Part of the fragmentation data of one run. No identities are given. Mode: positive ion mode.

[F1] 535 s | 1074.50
- 20-100%: 1053.0079 / 1053.2640 / 1053.5089 / 1062.6265 / 1063.2793 / 1063.5245 / 1063.7706 / 1067.5671 / 1068.5817 / 1069.5916

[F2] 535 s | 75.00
- 20-100%: 59.0500 / 61.0385 / 69.0436
- 0-20%: 53.0023 / 53.0360 / 55.0526 / 60.0519 / 68.0488 / 70.0671 / 72.0806

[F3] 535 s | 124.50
- 20-100%: 58.0638 / 59.0712 / 118.0843
- 0-20%: 59.0480 / 65.0374 / 70.0639 / 72.0804 / 77.0375 / 84.0433 / 119.0901

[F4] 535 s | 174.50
- 20-100%: 70.0654 / 84.9586 / 91.0543 / 130.0689 / 134.0610 / 135.0472 / 149.0241 / 157.0892 / 162.0533 / 162.1149

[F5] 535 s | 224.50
- 20-100%: 79.0548 / 91.0550 / 93.0700 / 149.0233 / 165.0547 / 179.0713 / 193.0859 / 194.0929 / 205.1582 / 217.1099

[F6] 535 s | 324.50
- 20-100%: 231.0541 / 314.1285 / 315.1315
- 0-20%: 133.0884 / 232.0554 / 241.0952 / 256.0970 / 283.1040 / 294.1202 / 301.1227

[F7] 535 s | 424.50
- 20-100%: 314.1329 / 332.1425 / 333.1479 / 384.0831 / 412.0965
- 0-20%: 315.1350 / 370.0984 / 400.2325 / 401.2154 / 421.2503

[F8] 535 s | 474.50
- 20-100%: 221.0856 / 341.0185 / 422.0323 / 429.0914 / 443.2826 / 445.1194 / 452.1646 / 457.2669 / 465.2643 / 466.0231

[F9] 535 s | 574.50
- 20-100%: 133.0847 / 396.0392 / 551.2975 / 553.8353 / 555.0499 / 562.3426 / 564.3607 / 569.2449 / 569.2957 / 570.3262

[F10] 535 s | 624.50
- 20-100%: 355.0678 / 356.0706 / 604.3535 / 606.3495 / 608.3848 / 610.1873 / 611.1923 / 612.1791 / 615.2858 / 617.2382

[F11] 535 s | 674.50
- 20-100%: 120.0814 / 253.1202 / 497.2018 / 610.7481 / 611.2502 / 652.4142 / 654.2652 / 663.2714 / 663.7724 / 664.2748

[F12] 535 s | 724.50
- 20-100%: 717.3665 / 718.3704 / 719.3807
- 0-20%: 133.0867 / 701.2241 / 701.3981 / 702.3954 / 713.3321 / 714.3437 / 720.3771

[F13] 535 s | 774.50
- 20-100%: 757.3629 / 761.3897 / 762.3934 / 763.3989
- 0-20%: 758.3636 / 764.4069 / 765.4341

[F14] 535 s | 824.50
- 20-100%: 801.3894 / 802.3958 / 803.3969
- 0-20%: 804.3924 / 805.4451 / 807.4813 / 808.5025

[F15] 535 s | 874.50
- 20-100%: 857.3344 / 858.3300 / 859.3312
- 0-20%: 675.2284 / 692.2579 / 853.2709 / 863.5270 / 868.5230 / 869.5083 / 872.8724

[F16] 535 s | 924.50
- 20-100%: 900.5629 / 904.4644 / 905.4842 / 909.5615 / 909.8951 / 910.5507 / 914.5594 / 915.2289 / 915.5557 / 919.5603

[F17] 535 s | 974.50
- 20-100%: 971.3746 / 972.3721
- 0-20%: 946.2424 / 951.4802 / 951.8945 / 952.2407 / 952.4738 / 952.5873 / 959.5749 / 964.4429

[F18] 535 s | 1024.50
- 20-100%: 1002.9305 / 1005.5825 / 1009.3349 / 1009.9339 / 1010.3267 / 1011.3196 / 1016.3836 / 1018.6107 / 1019.6277 / 1020.6169

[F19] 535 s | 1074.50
- 20-100%: 1053.0220 / 1053.2654 / 1053.5182 / 1062.6272 / 1063.2808 / 1063.5244 / 1063.6344 / 1063.7797 / 1067.5751 / 1068.5739

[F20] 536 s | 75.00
- 20-100%: 59.0495 / 69.0451
- 0-20%: 53.0012 / 58.8728 / 60.0531 / 61.0360 / 72.0794

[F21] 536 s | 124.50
- 20-100%: 58.0657 / 59.0738 / 118.0872
- 0-20%: 59.0503 / 65.0384 / 70.0671 / 72.0806 / 73.0667 / 119.0896 / 121.0296

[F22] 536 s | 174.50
- 20-100%: 91.0541 / 106.0643 / 135.0446 / 146.0589 / 149.0230 / 161.1023 / 162.0555 / 162.1129 / 163.0479 / 170.0993

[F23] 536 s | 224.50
- 20-100%: 91.0530 / 149.0228 / 159.0911 / 165.0523 / 177.0559 / 179.0705 / 188.0685 / 193.0840 / 201.1017 / 205.1591

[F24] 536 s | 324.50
- 20-100%: 231.0591 / 314.1328
- 0-20%: 232.0634 / 241.1005 / 256.0962 / 283.1117 / 294.1253 / 301.1203 / 315.1361 / 317.1240

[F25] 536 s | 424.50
- 20-100%: 133.0871 / 314.1331 / 315.1357 / 332.1436 / 412.7504 / 421.2502
- 0-20%: 333.1500 / 370.1005 / 404.2341 / 412.0985

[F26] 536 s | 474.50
- 20-100%: 133.0865 / 221.0844 / 341.0206 / 422.0385 / 429.0923 / 443.2816 / 445.1184 / 446.1168 / 465.2718 / 466.0224

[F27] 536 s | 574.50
- 20-100%: 89.0585 / 133.0844 / 396.0405 / 545.3089 / 551.2980 / 553.2272 / 553.8293 / 555.0505 / 564.3520 / 569.2857

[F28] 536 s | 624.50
- 20-100%: 355.0697 / 356.0736 / 604.3648 / 606.3460 / 608.3890 / 609.3858 / 610.1843 / 611.1871 / 612.1808 / 617.2344

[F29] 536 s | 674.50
- 20-100%: 120.0807 / 253.1183 / 497.1997 / 610.7488 / 611.2464 / 652.4075 / 654.2621 / 663.2681 / 663.7701 / 664.2673

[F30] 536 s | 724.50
- 20-100%: 717.3648 / 718.3712 / 719.3797
- 0-20%: 133.0863 / 701.2210 / 701.3950 / 702.3950 / 713.3358 / 714.3388 / 720.3828

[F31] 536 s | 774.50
- 20-100%: 757.3632 / 761.3932 / 762.3994 / 763.4062
- 0-20%: 758.3657 / 759.3668 / 764.4194

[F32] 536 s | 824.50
- 20-100%: 801.3879 / 802.3958 / 803.3936
- 0-20%: 804.3893 / 807.4709 / 808.4651 / 809.4702

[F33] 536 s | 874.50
- 20-100%: 857.3357 / 858.3342
- 0-20%: 692.2520 / 851.5200 / 853.5161 / 859.3407 / 864.5332 / 868.4454 / 868.5154 / 871.5401

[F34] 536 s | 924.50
- 20-100%: 901.2281 / 904.4607 / 905.2214 / 905.4785 / 906.4916 / 909.5606 / 910.2401 / 915.5569 / 917.2653 / 918.5659

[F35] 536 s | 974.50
- 20-100%: 952.5819 / 964.4478 / 971.3727 / 972.3698
- 0-20%: 807.2930 / 951.4747 / 951.9174 / 952.2570 / 954.5512 / 957.5569

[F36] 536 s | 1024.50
- 20-100%: 1009.2478 / 1009.3177 / 1009.4909 / 1010.3149 / 1011.5862 / 1011.9179 / 1018.6022 / 1019.5957 / 1020.6151 / 1021.5895

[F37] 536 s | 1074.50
- 20-100%: 1053.0164 / 1053.2633 / 1062.6235 / 1063.2806 / 1063.5280 / 1063.6427 / 1063.7689 / 1067.5781 / 1068.6038 / 1069.5989

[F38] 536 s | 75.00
- 20-100%: 59.0497
- 0-20%: 53.0012 / 53.0369 / 56.0471 / 58.0616 / 60.0443 / 61.0270 / 61.0392 / 69.0454 / 72.0804

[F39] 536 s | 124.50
- 20-100%: 58.0656 / 59.0736 / 118.0871
- 0-20%: 59.0497 / 65.0392 / 70.0663 / 73.0647 / 91.0546 / 119.0917 / 121.0284

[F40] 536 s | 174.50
- 20-100%: 79.0550 / 91.0524 / 105.0702 / 115.0535 / 134.0603 / 135.0442 / 149.0244 / 162.0561 / 162.1121 / 163.0527

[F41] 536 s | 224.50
- 20-100%: 149.0204 / 159.0814 / 165.0517 / 179.0680 / 188.0689 / 193.0829 / 201.0998 / 205.1572 / 217.1096 / 220.1798

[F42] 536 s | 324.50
- 20-100%: 231.0576 / 314.1305 / 315.1322
- 0-20%: 232.0611 / 241.0980 / 283.1088 / 301.1242 / 302.1186

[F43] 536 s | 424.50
- 20-100%: 89.0597 / 133.0844 / 314.1288 / 332.1398 / 333.1434 / 404.2332 / 412.0950 / 412.7457 / 413.2468 / 421.2560

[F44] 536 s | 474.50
- 20-100%: 133.0853 / 221.0831 / 341.0167 / 342.0176 / 422.0409 / 429.0885 / 443.2864 / 445.1198 / 465.2655 / 466.0294

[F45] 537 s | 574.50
- 20-100%: 133.0843 / 396.0404 / 542.2852 / 543.2973 / 551.2847 / 555.0541 / 555.2399 / 562.3456 / 564.3617 / 569.3105

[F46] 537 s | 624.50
- 20-100%: 355.0707 / 604.3673 / 606.3397 / 608.3875 / 610.1841 / 611.1874 / 612.1878 / 613.3630 / 614.3787 / 617.2404

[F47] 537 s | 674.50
- 20-100%: 120.0797 / 253.1174 / 497.1946 / 610.7480 / 611.2457 / 652.4115 / 663.2677 / 663.7682 / 664.2703
- 0-20%: 654.2621

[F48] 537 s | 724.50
- 20-100%: 717.3668 / 718.3696 / 719.3816
- 0-20%: 133.0845 / 701.2303 / 701.3969 / 701.7307 / 702.3928 / 713.3326 / 720.3824

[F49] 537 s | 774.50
- 20-100%: 757.3606 / 761.3952 / 762.3972 / 763.4085
- 0-20%: 758.3629 / 759.3686 / 764.4066

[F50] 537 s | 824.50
- 20-100%: 801.3899 / 802.3936 / 803.3876 / 807.4602
- 0-20%: 804.1947 / 804.3834 / 808.4738 / 815.3763 / 816.5002 / 821.5106

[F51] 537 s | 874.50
- 20-100%: 857.3251 / 858.3297 / 859.3171
- 0-20%: 692.2557 / 853.2733 / 853.5157 / 863.5251 / 865.4914 / 868.4970 / 872.5271

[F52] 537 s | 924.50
- 20-100%: 900.5480 / 904.4767 / 905.4719 / 909.5514 / 913.5273 / 914.8936 / 915.2274 / 915.5470 / 917.2628 / 921.4990

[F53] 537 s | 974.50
- 20-100%: 964.4486 / 971.3703 / 972.3635
- 0-20%: 951.4669 / 952.2475 / 952.5693 / 957.2463 / 957.5726 / 965.4573 / 966.4551

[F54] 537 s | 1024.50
- 20-100%: 1002.6081 / 1009.3370 / 1010.3242 / 1011.5956 / 1016.3940 / 1018.6027 / 1019.6025 / 1020.2928 / 1020.6139 / 1022.6022

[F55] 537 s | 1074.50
- 20-100%: 1053.0117 / 1053.5052 / 1062.6389 / 1062.9980 / 1063.2876 / 1063.5276 / 1063.6221 / 1067.5577 / 1068.5923 / 1069.5645

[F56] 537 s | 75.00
- 20-100%: 59.0504
- 0-20%: 51.0226 / 53.0030 / 53.0392 / 58.0325 / 60.0509 / 61.0378 / 69.0429 / 70.0635 / 72.0422

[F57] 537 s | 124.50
- 20-100%: 58.0646 / 59.0710 / 118.0851
- 0-20%: 59.0477 / 65.0374 / 70.0636 / 73.0644 / 79.0545 / 91.0518 / 121.0286

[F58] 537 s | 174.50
- 20-100%: 77.0366 / 79.0536 / 134.0586 / 135.0416 / 149.0216 / 162.0535 / 162.1119 / 163.0445
- 0-20%: 70.0641 / 91.0513

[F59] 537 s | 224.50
- 20-100%: 146.0577 / 149.0218 / 159.0903 / 165.0514 / 179.0692 / 188.0709 / 193.0842 / 201.0997 / 205.1610 / 220.1796

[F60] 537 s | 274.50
- 20-100%: 149.0234
- 0-20%: 85.0274 / 150.0271 / 201.1088 / 205.0865 / 239.0907 / 251.1777 / 260.1877 / 269.0886

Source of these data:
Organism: Homo sapiens
Acquired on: TripleTOF 5600+
Clinical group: NASH with hepatocellular carcinoma
Method: SWATH positive mode
Material: serum
Dataset: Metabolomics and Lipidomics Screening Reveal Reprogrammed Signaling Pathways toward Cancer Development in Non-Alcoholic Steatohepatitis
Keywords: NASH, HCC, Cancer, Metabolomics
